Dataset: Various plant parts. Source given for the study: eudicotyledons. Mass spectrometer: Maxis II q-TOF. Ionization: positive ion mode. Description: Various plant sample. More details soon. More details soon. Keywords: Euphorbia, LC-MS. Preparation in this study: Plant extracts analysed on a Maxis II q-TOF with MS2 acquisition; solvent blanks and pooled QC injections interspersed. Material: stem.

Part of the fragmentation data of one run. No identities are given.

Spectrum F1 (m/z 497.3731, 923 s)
strong (>30%): 181.049 199.059 255.122
medium (5-30%): 109.065 182.048 256.125
weak (<5%): 137.059 153.055 200.062 367.248

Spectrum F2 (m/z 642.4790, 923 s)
strong (>30%): 253.070 271.079
medium (5-30%): 163.074 181.049 209.081 235.061 254.072 383.205 495.333
weak (<5%): 207.064

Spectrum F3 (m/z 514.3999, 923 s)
strong (>30%): 181.049 199.060 255.122
medium (5-30%): 109.065 182.052 256.124 367.247 497.382
weak (<5%): 200.062 311.183

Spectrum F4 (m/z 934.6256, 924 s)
strong (>30%): 527.301 693.365 749.429 750.431
medium (5-30%): 471.238 581.239 637.302 694.367 731.416 805.490

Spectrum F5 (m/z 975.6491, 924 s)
strong (>30%): 205.123 775.415
medium (5-30%): 571.313 973.672

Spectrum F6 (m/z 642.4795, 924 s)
strong (>30%): 253.070
medium (5-30%): 163.075 181.049 209.080 235.058 254.073 271.080 383.205 495.330
weak (<5%): 272.083

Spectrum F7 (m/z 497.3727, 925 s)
strong (>30%): 181.049 199.059 255.123
medium (5-30%): 109.065 153.054 182.054 200.062 256.123 311.185
weak (<5%): 367.248

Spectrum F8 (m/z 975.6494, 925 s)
strong (>30%): 205.122 775.430 775.440

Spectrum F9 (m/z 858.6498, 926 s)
strong (>30%): 696.613 697.616
medium (5-30%): 678.600 679.610 698.629
weak (<5%): 296.254 680.620 697.701 699.616 840.668

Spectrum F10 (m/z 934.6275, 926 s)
strong (>30%): 527.302 693.366 749.429 750.431
medium (5-30%): 471.238 581.239 637.302 694.368 731.416 805.490

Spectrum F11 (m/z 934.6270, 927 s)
strong (>30%): 527.301 693.364 749.428 750.430
medium (5-30%): 471.237 637.301 694.367 731.415 805.489 806.491

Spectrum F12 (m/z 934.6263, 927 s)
strong (>30%): 527.299 693.362 749.426 750.428
medium (5-30%): 471.236 637.300 694.366 731.415 805.487 806.489
